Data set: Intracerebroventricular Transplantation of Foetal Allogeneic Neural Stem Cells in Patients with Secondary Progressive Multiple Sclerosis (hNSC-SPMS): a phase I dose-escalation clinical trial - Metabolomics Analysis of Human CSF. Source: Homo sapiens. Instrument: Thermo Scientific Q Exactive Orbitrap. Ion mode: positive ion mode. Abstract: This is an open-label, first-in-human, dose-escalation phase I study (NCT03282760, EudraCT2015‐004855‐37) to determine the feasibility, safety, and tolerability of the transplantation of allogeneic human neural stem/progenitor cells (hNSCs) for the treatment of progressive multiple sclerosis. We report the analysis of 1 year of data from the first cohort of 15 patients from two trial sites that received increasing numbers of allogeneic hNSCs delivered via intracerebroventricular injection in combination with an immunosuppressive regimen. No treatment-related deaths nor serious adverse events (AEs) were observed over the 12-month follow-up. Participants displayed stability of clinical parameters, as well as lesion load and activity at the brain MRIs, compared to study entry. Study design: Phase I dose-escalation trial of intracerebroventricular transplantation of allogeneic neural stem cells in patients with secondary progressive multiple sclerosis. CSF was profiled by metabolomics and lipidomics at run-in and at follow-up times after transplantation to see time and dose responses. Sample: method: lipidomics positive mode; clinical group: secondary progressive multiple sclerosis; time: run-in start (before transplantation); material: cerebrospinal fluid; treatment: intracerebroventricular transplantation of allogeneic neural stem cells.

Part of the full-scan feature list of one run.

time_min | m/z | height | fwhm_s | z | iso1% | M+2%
0.36 | 386.829 | 2.3e5 | 11 | - | - | -
0.36 | 948.983 | 2.3e5 | 8 | - | - | -
0.36 | 228.022 | 2.2e5 | 8 | - | - | -
0.36 | 250.177 | 2.2e5 | 20 | - | - | -
0.36 | 805.042 | 2.2e5 | 8 | - | - | -
0.36 | 554.999 | 2.1e5 | 6 | - | - | -
0.36 | 452.986 | 2.0e5 | 5 | - | - | -
0.36 | 530.898 | 1.9e5 | 5 | - | - | -
0.36 | 616.992 | 1.9e5 | 5 | - | - | -
0.36 | 844.934 | 1.7e5 | 5 | - | - | -
0.36 | 698.995 | 1.6e5 | 5 | - | - | -
0.36 | 555.966 | 1.4e5 | 4 | - | - | -
0.38 | 390.936 | 2.4e5 | 5 | - | - | -
0.38 | 554.942 | 2.3e5 | 6 | - | - | -
0.38 | 726.935 | 2.2e5 | 6 | - | - | -
0.38 | 582.994 | 2.1e5 | 8 | - | - | -
0.38 | 395.027 | 2.1e5 | 6 | - | - | -
0.38 | 286.860 | 1.7e5 | 5 | - | - | -
0.38 | 423.213 | 1.7e5 | 8 | - | - | -
0.38 | 366.892 | 1.6e5 | 4 | - | - | -
0.38 | 808.938 | 1.3e5 | 6 | - | - | -
0.38 | 310.904 | 1.3e5 | 4 | - | - | -
0.38 | 184.977 | 1.3e5 | 6 | - | - | -
0.38 | 218.917 | 1.2e5 | 4 | - | - | -
0.40 | 341.033 | 1.9e5 | 5 | - | - | -
0.40 | 287.017 | 1.8e5 | 6 | - | - | -
0.40 | 399.177 | 1.5e5 | 10 | - | - | -
0.40 | 304.962 | 1.1e5 | 8 | - | - | -
0.40 | 718.947 | 1.1e5 | 5 | - | - | -
0.42 | 441.224 | 2.2e5 | 8 | - | - | -
0.42 | 649.123 | 1.2e5 | 11 | 1 | 64 | 47
0.42 | 286.996 | 1.2e5 | 31 | - | - | -
0.42 | 197.101 | 9.6e4 | 8 | - | - | -
0.42 | 516.974 | 7.6e4 | 19 | - | - | -
0.42 | 279.029 | 7.5e4 | 5 | - | - | -
0.42 | 379.130 | 7.3e4 | 9 | - | - | -
0.42 | 326.064 | 6.5e4 | 5 | - | - | -
0.42 | 204.993 | 6.3e4 | 41 | - | - | -
0.45 | 249.001 | 1.3e5 | 36 | - | - | -
0.45 | 489.224 | 1.0e5 | 6 | - | - | -
0.45 | 397.141 | 8.9e4 | 6 | - | - | -
0.45 | 427.067 | 6.8e4 | 14 | - | - | -
0.47 | 282.203 | 9.9e4 | 5 | - | - | -
0.47 | 269.174 | 5.3e4 | 5 | - | - | -
0.47 | 147.113 | 4.7e4 | 14 | - | - | -
0.47 | 844.984 | 4.4e4 | 8 | - | - | -
0.49 | 426.987 | 2.1e5 | 24 | - | - | -
0.49 | 519.196 | 1.9e5 | 5 | 1 | 24 | -
0.49 | 657.018 | 1.7e5 | 15 | 1 | 41 | -
0.49 | 590.993 | 1.5e5 | 15 | - | - | -
0.49 | 739.020 | 1.3e5 | 13 | - | - | -
0.49 | 397.200 | 1.1e5 | 5 | - | - | -
0.49 | 295.117 | 9.0e4 | 5 | - | - | -
0.49 | 135.080 | 7.7e4 | 5 | - | - | -
0.49 | 754.998 | 7.1e4 | 10 | - | - | -
0.49 | 680.979 | 6.6e4 | 10 | - | - | -
0.49 | 180.978 | 5.9e4 | 48 | - | - | -
0.49 | 279.050 | 5.9e4 | 5 | - | - | -
0.49 | 762.981 | 5.0e4 | 10 | - | - | -
0.49 | 297.006 | 4.6e4 | 12 | - | - | -
0.49 | 903.027 | 3.8e4 | 9 | - | - | -
0.49 | 837.000 | 3.7e4 | 8 | - | - | -
0.49 | 261.109 | 3.2e4 | 8 | - | - | -
0.51 | 502.316 | 2.5e5 | 6 | 1 | 34 | -
0.51 | 508.990 | 2.4e5 | 20 | - | - | -
0.51 | 672.995 | 8.5e4 | 13 | - | - | -
0.51 | 821.022 | 6.6e4 | 10 | - | - | -
0.51 | 288.030 | 4.7e4 | 9 | - | - | -
0.51 | 409.256 | 4.6e4 | 18 | - | - | -
0.51 | 614.953 | 4.5e4 | 14 | - | - | -
0.51 | 304.008 | 3.7e4 | 27 | - | - | -
0.51 | 569.191 | 3.4e4 | 15 | - | - | -
0.51 | 272.017 | 2.9e4 | 10 | - | - | -
0.53 | 206.027 | 1.1e5 | 45 | - | - | -
0.53 | 535.001 | 5.7e4 | 16 | - | - | -
0.53 | 617.004 | 4.3e4 | 13 | - | - | -
0.53 | 527.961 | 3.1e4 | 13 | - | - | -
0.55 | 353.069 | 1.2e5 | 8 | - | - | -
0.55 | 363.955 | 7.2e4 | 31 | - | - | -
0.55 | 451.002 | 3.3e4 | 19 | - | - | -
0.55 | 154.084 | 2.9e4 | 14 | - | - | -
0.55 | 427.991 | 2.4e4 | 12 | - | - | -
0.57 | 241.036 | 6.6e4 | 67 | - | - | -
0.57 | 198.989 | 5.0e4 | 43 | - | - | -
0.57 | 360.958 | 4.8e4 | 32 | - | - | -
0.59 | 248.004 | 1.1e5 | 36 | - | - | -
0.59 | 222.005 | 9.2e4 | 48 | - | - | -
0.59 | 452.998 | 7.8e4 | 21 | - | - | -
0.59 | 183.011 | 5.1e4 | 44 | - | - | -
0.59 | 283.263 | 1.9e4 | 9 | - | - | -
0.62 | 355.028 | 1.7e5 | 8 | 1 | 24 | 17
0.62 | 225.148 | 9.0e4 | 8 | - | - | -
0.62 | 424.217 | 2.0e4 | 8 | - | - | -
0.64 | 288.992 | 1.4e5 | 34 | 1 | 16 | -
0.64 | 415.151 | 6.2e4 | 12 | - | - | -
0.64 | 370.995 | 5.3e4 | 27 | - | - | -
0.64 | 435.055 | 4.2e4 | 5 | - | - | -
0.64 | 362.957 | 4.2e4 | 39 | - | - | -
0.64 | 553.021 | 2.4e4 | 27 | - | - | -
0.64 | 218.175 | 2.3e4 | 36 | - | - | -
0.64 | 374.080 | 2.2e4 | 7 | - | - | -
0.64 | 487.187 | 2.0e4 | 7 | - | - | -
0.66 | 286.036 | 6.7e4 | 7 | - | - | -
0.66 | 326.064 | 4.9e4 | 7 | - | - | -
0.66 | 391.091 | 3.2e4 | 8 | - | - | -
0.66 | 206.989 | 2.3e4 | 8 | - | - | -
0.66 | 642.210 | 2.1e4 | 5 | - | - | -
0.68 | 309.206 | 2.0e5 | 5 | - | - | -
0.68 | 279.030 | 1.2e5 | 8 | - | - | -
0.68 | 345.046 | 1.2e5 | 8 | - | - | -
0.68 | 339.042 | 9.6e4 | 9 | - | - | -
0.68 | 585.270 | 8.9e4 | 8 | - | - | -
0.68 | 367.028 | 5.8e4 | 6 | - | - | -
0.68 | 345.059 | 5.7e4 | 7 | - | - | -
0.68 | 301.012 | 5.5e4 | 7 | - | - | -
0.68 | 361.024 | 4.9e4 | 9 | - | - | -
0.68 | 407.101 | 4.8e4 | 6 | - | - | -
0.68 | 331.188 | 4.5e4 | 8 | - | - | -
0.68 | 347.044 | 3.3e4 | 5 | - | - | -
0.68 | 367.245 | 3.2e4 | 34 | - | - | -
0.68 | 369.262 | 2.9e4 | 18 | - | - | -
0.68 | 411.272 | 2.1e4 | 8 | - | - | -
0.70 | 144.032 | 2.1e4 | 9 | - | - | -
0.72 | 188.176 | 2.2e4 | 38 | - | - | -
0.72 | 568.999 | 2.2e4 | 26 | - | - | -
0.75 | 284.029 | 6.0e4 | 8 | - | - | -
0.75 | 203.093 | 2.9e4 | 9 | - | - | -
0.75 | 186.086 | 2.6e4 | 34 | - | - | -
0.75 | 157.097 | 2.4e4 | 36 | - | - | -
0.75 | 290.989 | 2.0e4 | 18 | - | - | -
0.77 | 333.118 | 2.6e5 | 6 | - | - | -
0.77 | 271.048 | 2.6e5 | 8 | - | - | -
0.77 | 266.069 | 2.5e5 | 6 | - | - | -
0.77 | 284.121 | 2.4e5 | 9 | - | - | -
0.77 | 331.105 | 2.2e5 | 9 | - | - | -
0.77 | 285.117 | 2.1e5 | 9 | - | - | -
0.77 | 329.126 | 2.0e5 | 9 | 1 | 15 | -
0.77 | 334.116 | 1.9e5 | 6 | - | - | -
0.77 | 228.021 | 1.9e5 | 8 | - | - | -
0.77 | 338.108 | 1.9e5 | 6 | - | - | -
0.77 | 249.057 | 1.8e5 | 8 | - | - | -
0.77 | 229.019 | 1.5e5 | 8 | - | - | -
0.77 | 397.083 | 1.5e5 | 6 | 1 | 42 | -
0.77 | 251.037 | 1.4e5 | 8 | - | - | -
0.77 | 265.089 | 1.4e5 | 6 | - | - | -
0.77 | 250.055 | 1.4e5 | 6 | - | - | -
0.77 | 359.119 | 1.2e5 | 6 | - | - | -
0.77 | 137.720 | 1.2e5 | 6 | - | - | -
0.77 | 266.087 | 1.2e5 | 9 | - | - | -
0.77 | 252.035 | 1.2e5 | 8 | - | - | -
0.77 | 286.099 | 1.1e5 | 9 | - | - | -
0.77 | 230.000 | 1.1e5 | 8 | - | - | -
0.77 | 375.030 | 1.0e5 | 6 | - | - | -
0.77 | 287.097 | 9.6e4 | 8 | - | - | -
0.77 | 302.057 | 9.4e4 | 6 | - | - | -
0.77 | 209.011 | 9.0e4 | 6 | - | - | -
0.77 | 230.981 | 8.9e4 | 8 | - | - | -
0.77 | 230.998 | 8.2e4 | 6 | - | - | -
0.77 | 253.016 | 7.8e4 | 9 | - | - | -
0.77 | 210.990 | 7.5e4 | 5 | - | - | -
0.77 | 269.174 | 7.3e4 | 6 | - | - | -
0.77 | 343.088 | 7.1e4 | 10 | - | - | -
0.77 | 419.077 | 6.9e4 | 5 | - | - | -
0.77 | 253.996 | 6.5e4 | 5 | - | - | -
0.77 | 419.065 | 6.4e4 | 6 | - | - | -
0.77 | 288.078 | 6.3e4 | 6 | - | - | -
0.77 | 268.088 | 6.3e4 | 10 | - | - | -
0.77 | 270.067 | 6.2e4 | 8 | - | - | -
0.77 | 208.031 | 5.7e4 | 9 | - | - | -
0.77 | 254.014 | 5.7e4 | 6 | - | - | -
0.77 | 192.979 | 5.5e4 | 8 | - | - | -
0.77 | 289.076 | 5.3e4 | 9 | - | - | -
0.77 | 191.000 | 4.7e4 | 6 | - | - | -
0.77 | 360.150 | 4.4e4 | 5 | - | - | -
0.77 | 209.028 | 4.4e4 | 6 | - | - | -
0.77 | 271.065 | 4.3e4 | 10 | - | - | -
0.77 | 290.058 | 3.5e4 | 6 | - | - | -
0.77 | 220.971 | 3.0e4 | 34 | - | - | -
0.77 | 209.153 | 2.6e4 | 17 | - | - | -
0.77 | 209.128 | 2.5e4 | 34 | - | - | -
0.77 | 143.036 | 2.4e4 | 34 | - | - | -
0.77 | 151.024 | 2.0e4 | 11 | - | - | -
0.77 | 595.010 | 1.9e4 | 18 | - | - | -
0.79 | 519.196 | 1.1e5 | 8 | - | - | -
0.79 | 206.077 | 7.6e4 | 54 | - | - | -
0.79 | 199.039 | 4.7e4 | 60 | - | - | -
0.79 | 513.006 | 3.8e4 | 30 | - | - | -
0.79 | 308.117 | 3.5e4 | 6 | - | - | -
0.79 | 155.118 | 2.5e4 | 35 | - | - | -
0.79 | 390.017 | 2.4e4 | 27 | - | - | -
0.79 | 168.113 | 2.0e4 | 35 | - | - | -
0.79 | 130.159 | 2.0e4 | 35 | - | - | -
0.79 | 347.005 | 1.8e4 | 23 | - | - | -
0.81 | 446.253 | 1.9e5 | 6 | 1 | 32 | -
0.81 | 439.199 | 1.9e5 | 8 | - | - | -
0.81 | 397.201 | 1.7e5 | 8 | 1 | 17 | -
0.81 | 295.117 | 1.3e5 | 8 | - | - | -
0.81 | 488.300 | 9.8e4 | 8 | - | - | -
0.81 | 135.080 | 9.0e4 | 8 | - | - | -
0.81 | 529.291 | 7.4e4 | 10 | - | - | -
